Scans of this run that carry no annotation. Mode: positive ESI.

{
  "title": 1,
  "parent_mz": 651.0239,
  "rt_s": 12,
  "m_z": [250.932, 310.921, 337.105, 338.112, 426.800, 445.893, 485.379, 496.991, 502.242, 522.939, 526.187, 531.407, 538.144, 555.160, 558.824, 559.885, 566.351, 568.886, 569.358, 571.973, 577.139, 584.221, 600.995, 602.028, 619.457, 622.032, 627.861, 642.269],
  "I": [5, 5, 100, 44, 5, 5, 6, 6, 5, 6, 6, 5, 11, 7, 6, 5, 6, 5, 7, 6, 6, 5, 5, 9, 6, 6, 7, 5]
}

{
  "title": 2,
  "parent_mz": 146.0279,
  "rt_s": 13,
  "m_z": [84.077, 86.092, 86.987, 99.042, 109.077, 112.050, 112.097, 130.085, 136.073],
  "I": [26, 47, 10, 6, 6, 5, 6, 100, 9]
}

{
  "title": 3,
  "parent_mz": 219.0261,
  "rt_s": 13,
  "m_z": [84.076, 130.047, 134.993, 149.990, 158.118, 160.010, 170.080, 177.017, 185.027, 191.034, 194.968, 196.997, 203.157, 217.045, 217.105, 219.025],
  "I": [11, 7, 6, 14, 8, 6, 6, 6, 4, 8, 8, 4, 9, 6, 5, 100]
}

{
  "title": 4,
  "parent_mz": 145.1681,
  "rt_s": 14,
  "m_z": [79.083, 81.026, 85.024, 86.093, 112.003, 115.033, 123.031, 125.042, 127.016, 127.038, 128.102, 129.135, 130.085, 133.041, 143.035, 145.169],
  "I": [9, 7, 24, 100, 7, 13, 7, 15, 6, 5, 8, 8, 6, 15, 6, 78]
}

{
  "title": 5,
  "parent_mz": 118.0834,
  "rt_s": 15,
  "m_z": [83.008, 91.049, 92.006, 100.071, 100.105, 101.056, 118.084],
  "I": [1, 2, 2, 17, 1, 34, 100]
}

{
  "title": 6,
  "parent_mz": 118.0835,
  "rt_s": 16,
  "m_z": [100.072, 101.057, 118.083],
  "I": [18, 18, 100]
}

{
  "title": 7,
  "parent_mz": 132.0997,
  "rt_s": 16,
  "m_z": [86.057, 87.020, 87.042, 88.030, 90.055, 103.021, 112.031, 113.095, 114.062, 114.087, 132.099],
  "I": [3, 3, 2, 4, 4, 3, 3, 4, 2, 6, 100]
}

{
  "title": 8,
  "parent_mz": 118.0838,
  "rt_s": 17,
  "m_z": [100.072, 101.057, 101.086, 118.084],
  "I": [18, 16, 5, 100]
}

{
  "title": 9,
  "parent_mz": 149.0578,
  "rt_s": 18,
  "m_z": [84.040, 84.955, 102.053, 104.040, 105.029, 107.000, 107.947, 128.018, 130.048, 131.025, 132.977, 149.059],
  "I": [20, 5, 17, 4, 11, 5, 4, 6, 29, 5, 4, 100]
}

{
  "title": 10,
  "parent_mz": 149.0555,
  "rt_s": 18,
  "m_z": [84.041, 102.051, 103.032, 103.057, 104.041, 105.032, 105.986, 108.047, 112.988, 113.022, 119.008, 121.000, 127.965, 130.018, 130.047, 131.050, 133.029, 146.013, 149.058],
  "I": [10, 11, 3, 2, 3, 12, 4, 3, 2, 2, 3, 3, 3, 4, 16, 2, 3, 4, 100]
}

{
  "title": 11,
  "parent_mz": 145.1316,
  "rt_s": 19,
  "m_z": [86.092, 125.983, 126.102, 128.104, 129.049, 129.110, 131.026, 145.131],
  "I": [3, 3, 4, 54, 3, 4, 3, 100]
}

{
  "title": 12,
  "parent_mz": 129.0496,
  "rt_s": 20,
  "m_z": [84.040, 84.082, 105.067, 112.084, 129.050],
  "I": [12, 12, 14, 16, 100]
}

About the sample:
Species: Homo sapiens
Mass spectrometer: maXis
Clinical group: healthy
Material: feces
Study: DrugMetabolism
Tags: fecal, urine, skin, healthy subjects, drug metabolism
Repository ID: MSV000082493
